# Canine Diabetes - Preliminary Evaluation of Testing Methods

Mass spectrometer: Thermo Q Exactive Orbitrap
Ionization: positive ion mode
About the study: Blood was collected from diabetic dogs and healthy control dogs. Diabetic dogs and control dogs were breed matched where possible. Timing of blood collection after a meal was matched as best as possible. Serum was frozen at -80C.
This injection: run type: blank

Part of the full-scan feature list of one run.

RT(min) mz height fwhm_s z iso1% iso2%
12.73 241.216 6.9e4 3 - - -
12.73 89.008 4.6e5 1 - - -
12.73 111.051 1.8e5 32 - - -
12.73 256.263 6.7e4 3 - - -
12.73 92.006 6.7e4 4 - - -
12.75 502.292 8.5e4 2 1 28 -
12.75 228.612 1.2e5 2 - - -
12.75 84.064 4.3e5 10 - - -
12.75 70.012 2.9e5 8 - - -
12.75 110.991 1.6e5 2 - - -
12.75 225.148 1.2e5 2 - - -
12.75 433.163 1.1e5 2 - - -
12.75 286.310 8.0e4 2 - - -
12.76 89.008 4.4e5 1 - - -
12.76 110.989 1.9e5 4 - - -
12.76 187.585 9.1e4 2 - - -
12.76 111.142 8.8e4 3 - - -
12.76 392.135 7.4e4 2 - - -
12.76 390.135 6.9e4 2 - - -
12.76 432.237 1.2e5 2 - - -
12.76 141.071 9.4e4 6 - - -
12.76 110.897 8.7e4 5 - - -
12.76 437.192 3.2e5 3 1 26 -
12.76 415.211 1.4e5 3 1 35 -
12.76 460.269 9.2e4 2 - - -
12.76 84.058 7.0e4 11 - - -
12.77 197.153 2.1e5 4 - - -
12.77 112.050 7.2e4 4 - - -
12.77 299.257 3.1e5 2 1 24 -
12.77 281.247 2.3e5 2 1 19 -
12.77 219.138 1.7e5 2 2 22 -
12.77 228.124 1.2e5 2 - - -
12.77 352.290 7.9e4 2 - - -
12.77 102.141 7.2e4 2 - - -
12.78 528.410 7.8e4 3 - - -
12.78 197.536 2.0e5 3 - - -
12.78 111.052 1.8e5 4 - - -
12.78 219.174 1.6e5 2 - - -
12.78 102.062 1.3e5 4 - - -
12.78 88.509 1.1e5 7 - - -
